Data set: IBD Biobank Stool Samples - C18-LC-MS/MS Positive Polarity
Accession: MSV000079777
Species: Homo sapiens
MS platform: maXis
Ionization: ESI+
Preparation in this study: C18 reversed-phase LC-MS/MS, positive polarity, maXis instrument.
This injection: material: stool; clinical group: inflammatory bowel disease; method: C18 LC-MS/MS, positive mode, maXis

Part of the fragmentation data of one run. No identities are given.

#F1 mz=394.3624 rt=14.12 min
{"masses": [134.1015,135.1043,322.2648,323.2712,324.2767,394.3623],
 "heights": [0.135,0.015,0.027,0.043,0.006,1.000]}

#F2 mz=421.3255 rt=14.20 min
{"masses": [104.0453,124.1258,127.0439,128.9689,137.1002,143.9735,146.9872,149.0234,153.0222,156.9842,157.0216,167.0428,179.0404,185.0158,187.0406,189.0148,199.0026,199.0363,201.0380,209.1107,220.9908,225.0457,252.8794,253.1207,263.8408,287.1697,297.1474,309.1927,334.3202,341.2211,365.2621,366.2619,377.2460,419.2831,419.3700,421.3263],
 "heights": [0.135,0.112,0.094,0.099,0.113,0.115,0.175,0.087,0.101,0.115,0.108,0.117,0.091,0.127,0.096,0.110,0.105,0.096,0.103,0.099,0.093,0.091,0.094,0.098,0.096,0.117,0.089,0.192,0.091,0.112,0.338,0.273,0.132,0.240,0.105,1.000]}

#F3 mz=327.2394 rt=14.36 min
{"masses": [116.9697,117.9629,117.9867,125.0777,128.9571,132.9858,156.1776,159.1202,163.0812,165.1182,170.9829,185.8808,186.2247,192.8802,194.8733,210.8900,211.8888,212.8879,214.9037,215.8951,217.8904,220.8734,230.8729,233.9069,234.9100,235.9001,236.9041,237.9068,243.8877,245.8859,245.9079,247.9149,263.8957,265.8974,325.2228,327.2390],
 "heights": [0.043,0.068,0.046,0.044,0.041,0.043,0.039,0.041,0.048,0.048,0.041,0.041,0.050,0.092,0.053,0.124,0.061,0.040,0.041,0.082,0.046,0.084,0.052,0.043,0.041,0.061,0.041,0.044,0.068,0.052,0.041,0.041,0.051,0.052,0.137,1.000]}

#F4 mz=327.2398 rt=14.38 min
{"masses": [100.8779,117.9622,133.1095,145.0984,158.9680,165.1249,186.2266,192.8762,194.0104,195.1230,199.8943,201.0323,202.8688,210.8916,215.8940,217.2030,217.8871,220.8787,221.8741,228.9028,230.8720,233.9046,235.9025,237.7491,238.8886,243.8947,245.8835,247.9116,247.9805,256.9006,261.9047,281.1956,297.1836,301.1581,325.2239,327.2403],
 "heights": [0.044,0.075,0.042,0.044,0.067,0.043,0.072,0.076,0.044,0.042,0.062,0.047,0.076,0.051,0.113,0.045,0.055,0.054,0.057,0.051,0.087,0.167,0.119,0.051,0.042,0.067,0.077,0.043,0.053,0.107,0.079,0.042,0.053,0.046,0.082,1.000]}

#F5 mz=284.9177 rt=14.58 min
{"masses": [109.1051,115.9664,116.9766,117.9614,118.9707,126.9757,129.0718,131.0944,171.1253,174.1287,188.9005,192.8803,194.8765,195.0031,199.9044,202.8736,203.8689,204.8680,210.8903,212.8844,215.8963,216.8960,217.8921,220.8762,221.8765,222.8723,228.9009,230.8718,231.8748,232.8679,233.9067,238.8877,246.9193,256.8973,257.8965,261.9026],
 "heights": [0.104,0.346,0.141,0.254,0.271,0.133,0.099,0.099,0.107,0.118,0.114,0.589,0.330,0.104,0.099,0.376,0.144,0.138,1.000,0.152,0.339,0.122,0.203,0.453,0.171,0.123,0.430,0.206,0.109,0.176,0.298,0.258,0.104,0.146,0.130,0.102]}

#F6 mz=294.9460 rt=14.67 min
{"masses": [83.9441,93.0611,97.9541,98.9620,100.0804,115.9668,116.9735,117.9633,118.9683,119.9561,124.1157,125.9614,128.9699,133.1111,133.9748,135.9732,149.1336,157.1072,158.9662,165.1429,185.1001,195.9671,202.0971,203.0166,203.0420,211.9543,213.9494,222.1189,222.1692,229.9609,247.9748,248.2047,253.1647,254.1514,261.2200,280.1559],
 "heights": [0.090,0.082,0.163,0.072,0.096,0.760,0.072,1.000,0.155,0.176,0.119,0.095,0.099,0.114,0.172,0.157,0.080,0.082,0.095,0.127,0.064,0.091,0.064,0.107,0.083,0.077,0.072,0.070,0.096,0.170,0.070,0.069,0.069,0.123,0.088,0.072]}

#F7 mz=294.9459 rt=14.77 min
{"masses": [56.9500,107.0620,115.9657,116.9706,117.9627,118.9661,119.0630,119.9564,130.9586,133.9762,135.9786,137.0888,153.0173,156.9494,158.9676,158.9955,160.0374,167.0864,170.0388,172.0848,178.0947,180.0924,183.1841,193.0054,195.9688,197.9690,207.0944,211.0808,212.1391,214.1037,215.9458,229.9629,229.9923,231.9593,241.1362,250.9730],
 "heights": [0.073,0.073,1.000,0.077,0.625,0.181,0.073,0.131,0.087,0.079,0.076,0.091,0.077,0.095,0.156,0.082,0.082,0.087,0.068,0.076,0.095,0.074,0.099,0.079,0.085,0.104,0.178,0.071,0.104,0.093,0.069,0.073,0.091,0.073,0.084,0.077]}

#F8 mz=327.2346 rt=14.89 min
{"masses": [115.9647,116.9779,117.9608,135.9754,153.0975,186.2219,197.9341,206.8641,210.8865,211.8920,212.8824,215.1477,215.8879,216.1752,216.8925,217.8947,220.8744,226.9053,228.1376,228.9016,230.8937,232.8589,233.9039,234.9041,240.8771,243.8909,245.8826,246.1204,256.8983,257.1623,261.2200,261.8941,263.1479,263.8969,325.2234,327.2354],
 "heights": [0.079,0.052,0.060,0.058,0.048,0.073,0.047,0.046,0.076,0.079,0.060,0.048,0.169,0.060,0.077,0.047,0.094,0.051,0.056,0.130,0.077,0.143,0.178,0.049,0.071,0.124,0.058,0.048,0.051,0.055,0.053,0.050,0.055,0.101,0.104,1.000]}

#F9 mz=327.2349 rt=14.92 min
{"masses": [91.0689,98.9649,107.0512,107.0738,115.9663,117.9610,144.0111,158.9665,182.0949,186.2311,187.0095,192.8753,202.8687,210.8851,215.8932,216.9013,218.8873,220.8742,230.8676,232.8567,233.9051,235.9014,238.8836,243.8862,244.8830,245.8803,251.9160,253.9138,254.9138,263.0677,263.8918,267.2463,283.2132,297.1994,325.2200,327.2333],
 "heights": [0.045,0.073,0.057,0.045,0.105,0.045,0.049,0.056,0.048,0.057,0.046,0.121,0.090,0.053,0.147,0.051,0.056,0.106,0.085,0.055,0.096,0.136,0.113,0.193,0.059,0.120,0.058,0.063,0.045,0.063,0.056,0.047,0.044,0.045,0.156,1.000]}

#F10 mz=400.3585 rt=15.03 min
{"masses": [115.9650,116.9647,141.0719,143.0240,145.0637,160.9947,163.9973,168.0000,172.1366,173.1371,188.9887,191.9190,207.0656,210.9652,227.0473,235.0386,235.1361,266.1792,269.1516,271.1543,280.1836,283.7350,284.2557,285.2675,287.1470,305.1376,309.1836,331.9663,338.8541,341.0678,347.9819,353.1790,380.3263,384.3379,398.3346,400.3590],
 "heights": [0.057,0.053,0.046,0.080,0.052,0.060,0.056,0.051,0.077,0.050,0.061,0.051,0.048,0.055,0.061,0.061,0.054,0.055,0.061,0.048,0.049,0.050,0.070,0.051,0.047,0.059,0.062,0.053,0.050,0.051,0.059,0.069,0.051,0.065,0.077,1.000]}

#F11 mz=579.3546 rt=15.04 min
{"masses": [185.8896,190.9042,208.9577,233.0893,242.0875,243.0441,243.1185,244.1858,251.1270,258.1047,300.1271,327.2392,328.2252,339.1506,341.1816,343.2776,344.2174,346.0786,373.1037,374.2564,379.0206,388.1848,395.2623,405.1197,408.2182,415.3050,430.1644,445.2892,446.3594,455.2263,495.1419,499.3127,538.3339,566.3849,577.3562,579.3561],
 "heights": [0.132,0.108,0.108,0.130,0.110,0.122,0.113,0.132,0.130,0.115,0.110,0.120,0.108,0.122,0.117,0.098,0.103,0.182,0.137,0.139,0.098,0.101,0.141,0.134,0.151,0.110,0.122,0.132,0.108,0.096,0.115,0.103,0.115,0.108,0.103,1.000]}

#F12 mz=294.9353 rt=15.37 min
{"masses": [45.9484,94.8801,98.9817,115.9622,116.9673,117.9576,119.9546,120.0804,120.9620,126.9657,127.9524,133.0988,133.9698,135.9666,137.9651,158.9585,173.1338,174.0006,182.0091,185.9589,187.9647,211.9427,213.1055,214.1223,229.1229,229.9525,231.9508,233.9896,237.0676,247.9661,249.9584,252.9678,265.1531,265.2469,267.1474,282.1576],
 "heights": [0.078,0.063,0.067,1.000,0.087,0.541,0.298,0.067,0.066,0.070,0.069,0.058,0.060,0.062,0.079,0.069,0.060,0.069,0.061,0.060,0.060,0.119,0.070,0.069,0.061,0.233,0.070,0.067,0.060,0.087,0.062,0.070,0.075,0.081,0.063,0.071]}
